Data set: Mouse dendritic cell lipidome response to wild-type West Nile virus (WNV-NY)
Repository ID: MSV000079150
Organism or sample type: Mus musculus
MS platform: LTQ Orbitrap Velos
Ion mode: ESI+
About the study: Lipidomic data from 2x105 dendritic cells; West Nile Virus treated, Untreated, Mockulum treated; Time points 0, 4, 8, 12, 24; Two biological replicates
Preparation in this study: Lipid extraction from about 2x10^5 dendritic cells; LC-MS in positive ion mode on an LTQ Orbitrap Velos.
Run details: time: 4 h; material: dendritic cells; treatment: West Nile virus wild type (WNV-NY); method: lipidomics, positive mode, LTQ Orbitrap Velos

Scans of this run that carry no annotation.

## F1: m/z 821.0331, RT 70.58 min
MZ         intensity
627.0039   1000
549.4464   192
569.2692   91
803.7627   70
802.9161   54
609.3624   40

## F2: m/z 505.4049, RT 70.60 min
MZ         intensity
108.0459   1000
195.0312   615
139.9669   522
496.4444   508
282.0630   494
124.9125   479
466.3742   455
246.2657   449
101.9620   447
387.4682   437
91.0770    432
108.0232   394

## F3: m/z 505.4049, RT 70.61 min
MZ         intensity
487.5092   1000
488.3372   820
253.1119   158
360.7008   157
496.9183   157
375.2464   156
379.4215   142
455.4792   137
462.1172   130
459.6651   128
421.0582   123
257.2207   118
171.0629   112
332.3757   107
177.1518   99
490.3539   94
393.2868   93
223.2028   84
311.2690   80
289.2225   66
437.5011   65
453.5375   64

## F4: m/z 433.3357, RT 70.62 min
MZ         intensity
289.1527   1000
275.1003   968
127.0995   690
141.0819   667
85.1040    454
293.1273   374
148.9865   326
307.1481   280
320.9167   262
99.1303    178
322.8357   135
415.3592   135
416.3910   90
377.2133   58
274.1360   43

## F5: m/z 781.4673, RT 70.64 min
MZ         intensity
407.3791   1000
746.6102   492
389.3751   471
764.0123   300
764.6541   259
339.9108   187
762.9292   170
745.9135   93
509.5639   63
587.5519   48
510.5137   43
441.9575   42

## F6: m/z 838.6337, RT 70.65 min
MZ         intensity
773.5491   1000
761.5123   376
521.2645   243
549.2970   81
779.5245   47
299.0280   47
297.0128   42

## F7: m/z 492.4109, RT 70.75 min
MZ         intensity
195.0374   1000
116.9688   585
149.0239   520
228.2334   405
237.1932   335
352.8604   314
281.1523   314
111.1183   310
195.1784   278
213.8898   275
432.4396   269
120.0105   266
445.0397   260
445.0598   259
104.9001   234

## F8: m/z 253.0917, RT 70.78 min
MZ         intensity
235.0845   1000
192.9895   959
211.0295   750
194.9960   665
59.0248    298
150.9891   195
225.1231   173
217.1519   164
221.1798   147
197.1213   119
174.8552   108
137.1088   94
177.0151   90
207.2398   82
169.1074   74
165.1228   72
179.0422   72
210.1349   56
95.1011    53
123.1549   50
236.1485   49
97.1152    45

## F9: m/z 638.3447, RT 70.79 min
MZ         intensity
582.2510   1000
526.1877   276
311.2973   176
283.2661   139
581.2465   114
525.1834   86
393.0883   73
354.3388   57
394.0919   53
337.0252   43

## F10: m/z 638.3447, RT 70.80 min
MZ         intensity
582.2807   1000
621.5049   278
620.7403   246
581.1998   184
311.2765   82
283.2883   73
583.1055   59
619.6956   55
526.2938   42

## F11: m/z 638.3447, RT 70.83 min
MZ         intensity
582.3225   1000
621.4966   295
581.2050   177
620.5555   166
283.2733   75
311.3026   73
583.3295   58
619.6193   56
526.3533   55

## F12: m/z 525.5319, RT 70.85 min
MZ         intensity
507.5079   1000
508.5909   678
469.2034   509
301.3007   134
453.4591   101
470.2238   96
465.5102   75
509.5009   73
427.5086   69
413.2548   63
435.4429   62
490.4978   58
479.1915   56
217.1927   51
269.1328   44

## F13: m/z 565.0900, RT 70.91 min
MZ         intensity
509.3230   1000
547.6943   903
371.0897   888
281.3234   318
546.6080   311
515.6650   247
335.2460   227
548.5120   202
327.3489   166
453.3737   138
505.5138   136
425.3332   102
271.2717   95
238.2390   82
508.7124   77
313.0885   72
241.2998   72
215.1365   69
283.1589   65
279.1861   59
355.3285   56
151.1207   55

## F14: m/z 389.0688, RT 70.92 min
MZ         intensity
95.0864    1000
109.1023   791
153.0051   690
171.0150   642
135.1179   585
122.0970   568
312.0960   510
149.0255   487
242.1777   451
272.3011   426
226.1436   416
119.0835   414
279.1893   410
99.8617    350

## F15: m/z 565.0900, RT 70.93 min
MZ         intensity
509.2126   1000
371.0364   889
547.5936   862
309.3178   487
546.6004   327
281.3108   316
548.5853   213
335.2542   197
453.2952   148
515.5743   131
327.3918   112
271.2153   102
312.9742   98
513.6962   89
505.3204   88
299.3371   86
514.6995   80
510.4576   77
267.2941   70
185.2242   59
255.2159   58
297.3135   56

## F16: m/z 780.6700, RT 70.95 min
MZ         intensity
745.6229   1000
763.6531   221
762.6403   217
509.4533   92
744.6931   84
521.5947   52
733.6235   51

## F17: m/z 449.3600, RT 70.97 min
MZ         intensity
149.0249   1000
150.0280   443
109.1028   289
151.0302   272
255.0065   266
309.1654   188
329.1410   176
271.0378   175
300.1898   158
92.0914    154
273.0096   153
272.1046   147
141.0569   145
223.9122   141

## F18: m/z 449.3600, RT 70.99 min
MZ         intensity
290.0986   1000
291.0913   999
141.0485   730
142.1501   712
289.0938   552
431.2527   417
309.1292   338
308.1709   308
99.1049    258
143.0575   202
100.1175   146
432.2929   113
148.9991   110
150.0617   89
307.1665   83
413.1578   61
389.2319   46
365.2811   41

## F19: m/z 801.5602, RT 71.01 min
MZ         intensity
219.0765   1000
783.8278   477
784.5957   344
782.9844   191
549.4451   137
203.1088   96
766.0690   91
728.5233   76
560.1265   58
548.4646   45
545.4274   41

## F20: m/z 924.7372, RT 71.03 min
MZ         intensity
906.8927   1000
907.8425   370
864.9126   239
579.7081   229
714.1550   118
826.4160   95
865.7894   94
670.5844   93
867.2909   89
460.0215   86
862.8607   83
668.8965   76
868.8669   74
811.2701   69
627.7615   67
311.1866   59
457.3484   57
861.9708   56
511.2915   55
598.9202   54
350.3378   51
517.2352   44

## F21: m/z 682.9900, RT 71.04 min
MZ         intensity
195.0380   1000
452.9785   208
450.9837   143
311.3006   89
664.6696   80
248.3018   73
271.0231   63
488.9571   61
116.9693   61
343.0304   58
297.2864   56
360.1943   55
106.8583   53
600.7092   52
427.0142   52
493.4156   51
174.1450   46

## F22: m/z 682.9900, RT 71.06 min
MZ         intensity
629.0480   1000
488.9893   544
627.0007   482
664.7411   401
646.9813   294
665.5651   209
645.1068   130
430.9599   102
297.2681   86
666.4909   82
648.0144   65
428.9903   51
513.2018   50

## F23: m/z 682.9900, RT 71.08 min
MZ         intensity
629.0560   1000
627.0786   589
664.6994   527
665.6356   442
488.9944   399
647.0048   265
645.0266   127
431.0820   127
674.2438   102
623.7074   83
666.7545   75
500.6673   57
513.2159   57
630.5133   53
622.8015   52
624.5894   47
283.3334   43
293.1818   42

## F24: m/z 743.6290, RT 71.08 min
MZ         intensity
271.0508   1000
239.0608   939
255.0560   644
253.0397   559
237.0450   510
227.0246   278
243.0186   267
211.0288   101
225.0071   93
209.0134   75
490.9649   71
221.0493   67
181.8323   43
214.9895   42
686.1484   42
684.4224   40
403.7155   40

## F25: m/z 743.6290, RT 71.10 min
MZ         intensity
725.5656   1000
473.3350   839
461.3043   389
713.5874   302
489.3195   234
491.3164   128
236.9860   99
507.3536   66
472.7073   66
726.6462   65
235.0447   60
724.3003   54
708.5593   43
479.3682   40

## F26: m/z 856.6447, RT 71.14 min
MZ         intensity
773.5479   1000
761.5164   386
521.2584   343
838.8537   289
482.7514   227
420.3197   217
511.0846   215
270.9282   201
438.3828   195
167.1554   187
179.1962   183
124.9867   182
93.9858    174
547.7640   164
101.0794   160
129.0802   156

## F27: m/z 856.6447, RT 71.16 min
MZ         intensity
791.5935   1000
821.5565   370
838.7651   167
761.5630   114

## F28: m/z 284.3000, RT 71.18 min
MZ         intensity
267.2488   1000
256.2377   465
158.1104   458
249.2440   434
266.2215   248
170.1675   91
222.9332   81
247.2640   79
248.3064   60
213.0327   56
224.1698   54
214.2511   51

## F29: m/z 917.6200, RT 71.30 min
MZ         intensity
852.4788   1000
882.6506   786
822.5385   440
864.7183   380
899.8546   120
337.3430   87
840.6002   85
750.7173   67
821.5258   65
635.6633   51
834.6195   47
883.5225   43
633.6665   43
651.7540   41

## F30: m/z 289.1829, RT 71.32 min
MZ         intensity
172.9731   1000
174.9162   867
106.0872   304
229.0363   243
224.9684   228
162.9750   207
125.0011   197
121.0293   169
144.9421   142
98.9852    121
116.9100   113
271.2104   98
160.9788   93
149.1358   70
204.0763   69

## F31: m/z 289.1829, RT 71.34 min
MZ         intensity
271.2696   1000
229.0948   911
261.2646   400
230.1334   361
253.1869   307
272.2628   213
243.2417   209
231.1859   203
107.1122   162
225.1181   160
175.1772   154
177.1560   117
247.0528   107
187.0363   105
189.2039   91
217.2779   89
207.1017   86
246.2987   82
228.1031   71
203.1786   71
127.0999   67
226.9635   65

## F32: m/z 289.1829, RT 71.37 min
MZ         intensity
271.1570   1000
229.0825   407
226.8646   215
247.1975   200
163.1935   172
231.1838   164
205.2182   137
133.0633   117
272.3356   94
230.0994   91
233.2276   81
254.1740   76
151.1871   68
217.1581   65
245.0074   65
106.1436   63
253.1395   62
99.0489    60
214.9901   58
257.1789   45

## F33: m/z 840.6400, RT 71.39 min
MZ         intensity
793.5280   1000
763.5397   351
677.6637   105
823.6155   55
822.8186   43

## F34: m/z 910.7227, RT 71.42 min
MZ         intensity
892.9397   1000
863.7053   813
503.2124   475
657.7458   438
658.3792   406
868.6090   362
847.5505   313
893.5643   298
701.3531   287
715.4552   285
530.9286   257
475.0550   242
787.5587   213
883.2999   200
817.7231   193
833.8080   182
489.8432   180
529.1420   178
659.3774   171
852.9076   162
877.6909   159
531.6778   158

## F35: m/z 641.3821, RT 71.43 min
MZ         intensity
283.2662   1000
171.0152   525
153.0043   252
284.2710   217
95.0863    207
327.7453   204
603.6125   172
261.0829   167
267.7083   163
573.2444   160
275.9578   157
608.8649   156
342.8278   152
371.8083   151
347.8583   151
90.8882    148
302.7276   146

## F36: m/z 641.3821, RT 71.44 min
MZ         intensity
623.6876   1000
194.9698   886
624.6375   546
389.2871   409
622.8518   396
283.2915   298
591.6223   196
581.2091   127
632.6837   121
312.3627   107
387.2432   102
531.5885   98
583.7373   97
432.4587   83
606.4343   82
613.7103   82
509.3491   80
284.1628   79
431.1899   74
583.0845   70
451.4366   68
499.3672   68

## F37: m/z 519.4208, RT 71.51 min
MZ         intensity
501.3963   1000
502.4508   651
461.2861   231
503.2813   226
469.5497   191
395.3648   161
459.4475   145
311.3157   137
361.3203   119
448.7730   119
483.4498   117
239.1502   115
484.4384   109
510.5280   108
264.3252   105
283.2771   105
447.4790   104
287.2679   101
138.1043   96
217.2057   95
207.1614   93
422.3199   92

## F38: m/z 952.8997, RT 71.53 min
MZ         intensity
934.9567   1000
845.7072   862
875.7443   523
905.7557   367
701.2083   258
894.8978   229
935.8618   205
621.4107   187
892.7135   161
686.7129   157
894.0112   153
917.5686   152
844.2805   111
864.8099   95
651.4957   94
479.5487   92
799.5540   88
216.1932   84
930.4620   77
605.6713   74
739.8156   74
552.6765   67

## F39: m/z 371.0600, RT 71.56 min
MZ         intensity
195.0379   1000
329.0103   148
116.9691   131
310.9997   104
268.9524   80
371.0575   75
353.0472   47

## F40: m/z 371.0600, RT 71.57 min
MZ         intensity
328.9972   1000
194.9987   211
259.1428   203
353.0555   172
355.0654   140
311.0089   82
295.0089   79
128.9839   64
241.1072   61
146.9898   55

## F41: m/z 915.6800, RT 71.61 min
MZ         intensity
897.8662   1000
469.5077   260
859.6030   158
811.9688   107
880.6923   103
810.0490   98
645.8094   98
721.7717   97
868.3000   83
773.5502   82
595.5330   79
873.9747   76
510.6671   74
803.4645   62
513.3038   61
659.5400   59
870.0696   57
766.7843   55
857.5808   55
830.2041   53
855.9199   53
567.6002   52

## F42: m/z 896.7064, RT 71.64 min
MZ         intensity
878.8475   1000
879.8719   986
599.6166   574
860.9138   194
862.2244   175
880.7964   135
671.3575   120
639.5634   120
498.7822   117
854.8916   116
876.9698   110
837.1522   107
678.7766   103
869.3534   103
768.7974   98
488.2805   93
851.7161   90
838.8889   86
607.1997   85
868.7368   84
743.2821   79
597.6852   74

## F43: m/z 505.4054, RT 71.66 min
MZ         intensity
487.4602   1000
227.1066   848
209.1314   350
255.1550   313
488.3721   277
237.2311   238
207.2037   142
219.2175   140
191.2026   133
241.2278   93
121.0543   83
469.5117   79
245.1238   75
125.0901   74
235.2079   73
253.2106   70
497.0401   70
223.1553   61
135.1726   61
153.0109   52
463.2609   51
171.0363   50

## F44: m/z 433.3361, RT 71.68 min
MZ         intensity
275.1042   1000
289.0580   948
141.0574   709
127.0122   668
85.0933    413
293.1734   327
307.1055   323
99.0379    234
149.0251   169
320.9227   159
416.3135   126
415.2146   122
322.9156   117
377.1664   90
274.2687   79

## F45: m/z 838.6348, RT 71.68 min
MZ         intensity
773.5496   1000
761.5127   411
521.2648   245
549.2969   71
779.5228   45
299.0283   43

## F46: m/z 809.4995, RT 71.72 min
MZ         intensity
435.4643   1000
417.5011   859
791.8402   357
790.8815   272
538.5153   250
792.6002   231
774.6580   213
537.6827   203
340.0788   199
536.5717   192
749.6139   145
434.4978   135
564.5634   107
665.0686   106
535.4783   102
550.5144   102
523.4136   90
436.2534   90
549.6417   88
800.6355   80
773.7230   67
452.4942   63

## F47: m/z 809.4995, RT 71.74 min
MZ         intensity
435.3335   1000
417.4610   470
792.4941   340
791.7610   272
790.7384   241
538.5981   200
339.9770   187
537.5089   163
774.7009   159
800.7983   105
536.4867   93
510.5995   83
750.6208   82
749.7092   74
524.5592   65
747.6600   54
550.6183   54
566.5261   50
535.5936   50
664.8542   49
615.3932   47
533.2628   45

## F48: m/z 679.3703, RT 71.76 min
MZ         intensity
661.5468   1000
662.5543   649
623.4752   150
621.6340   146
619.4993   100
605.5058   88
409.4440   87
393.2354   85
531.6176   66
437.5147   65
594.7844   64
395.4464   62
643.6329   62
547.7787   60
567.5094   55
461.3629   55
517.5898   54
256.1868   53
620.6107   52
443.4000   48
213.1959   48
380.2888   48

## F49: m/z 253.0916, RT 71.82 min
MZ         intensity
235.1700   1000
193.0179   879
210.9918   617
195.0502   602
151.0880   155
177.0079   126
221.1747   118
197.1785   102
217.2461   92
225.0866   77
169.1291   67
175.0278   60
109.1394   56
234.2121   42

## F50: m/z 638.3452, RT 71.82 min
MZ         intensity
582.2513   1000
526.1875   262
581.2473   144
283.2657   92
311.2979   75
525.1857   70
394.0954   62
393.0891   60

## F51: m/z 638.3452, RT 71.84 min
MZ         intensity
582.2950   1000
621.6183   235
620.8189   184
581.2695   178
583.3538   69
619.7426   60
603.6289   41

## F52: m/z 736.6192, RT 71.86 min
MZ         intensity
701.5122   1000
718.7235   380
719.6991   374
702.3939   50

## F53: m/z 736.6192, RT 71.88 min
MZ         intensity
701.5465   1000
718.6626   490
719.6152   426
702.5466   63
542.7903   42

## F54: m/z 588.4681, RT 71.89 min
MZ         intensity
251.1802   1000
252.1835   808
454.9785   794
538.5466   437
453.9737   379
395.7452   327
513.2565   326
436.3335   310
456.0044   308
204.2243   307
174.8591   301
342.9057   300
451.7640   291
469.0771   273
345.8436   268
313.0309   263

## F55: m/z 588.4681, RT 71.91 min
MZ         intensity
570.4451   1000
571.5862   787
142.1275   287
539.6407   206
530.2029   147
544.2672   138
419.4711   126
538.6794   97
461.2556   96
542.9573   85
528.0839   78
128.1287   78
546.0546   78
420.4534   76
400.3497   67
252.2791   65
497.5017   64
492.5163   58
501.5616   56
360.4248   55
528.7565   55
290.2872   55

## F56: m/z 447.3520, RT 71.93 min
MZ         intensity
289.1430   1000
141.0685   805
307.1641   391
85.0952    242
99.0846    232
149.0785   66

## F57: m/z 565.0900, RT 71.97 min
MZ         intensity
371.0388   1000
509.2253   717
547.5551   498
546.5198   183
281.2939   174
548.3925   168
335.1826   142
515.6070   111
271.2567   107
453.3028   90
313.0573   73
510.5940   61
505.4167   52
279.1271   47
445.6891   43
439.2420   42
314.3072   41

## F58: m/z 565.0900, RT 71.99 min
MZ         intensity
509.1886   1000
371.0832   922
547.5864   630
548.4241   271
546.5846   230
309.3346   165
335.2319   100
327.3771   99
453.2802   96
505.4829   94
241.2206   88
271.2059   88
515.6575   84
514.6815   79
510.7065   69
255.3029   64
283.1927   53
294.1274   49
379.4362   48
328.3604   45
513.7454   44
299.3694   43

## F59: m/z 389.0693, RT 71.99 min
MZ         intensity
149.0244   1000
95.0864    710
109.1036   650
376.8887   568
333.2177   552
91.0350    545
335.8290   543
384.0318   526
137.0922   515

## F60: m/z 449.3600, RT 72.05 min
MZ         intensity
291.1426   1000
290.1661   966
141.1047   744
142.0990   667
309.1653   452
289.0347   333
85.1071    324
308.2073   254
431.4275   236
143.1078   189
100.1309   164
307.2329   79
389.1644   58
432.3362   50
413.4286   48
149.1104   45
150.1667   45
151.0043   41

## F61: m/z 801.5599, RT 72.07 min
MZ         intensity
219.1637   1000
783.8751   223
784.6086   216
549.4851   84
782.9175   67
203.0565   64
728.5199   56
765.7479   48
548.4967   41

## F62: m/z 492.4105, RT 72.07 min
MZ         intensity
474.3813   1000
228.2376   847
116.9689   669
109.1021   666
336.8622   644
201.0505   638
213.9873   565
161.1656   564
106.8453   525
229.0652   514
262.1187   508

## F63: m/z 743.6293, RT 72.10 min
MZ         intensity
239.0607   1000
271.0507   997
253.0402   737
255.0560   696
237.0450   403
227.0242   354
243.0197   267
225.0086   141
221.0502   101
209.0133   98
211.0287   77
508.9838   43
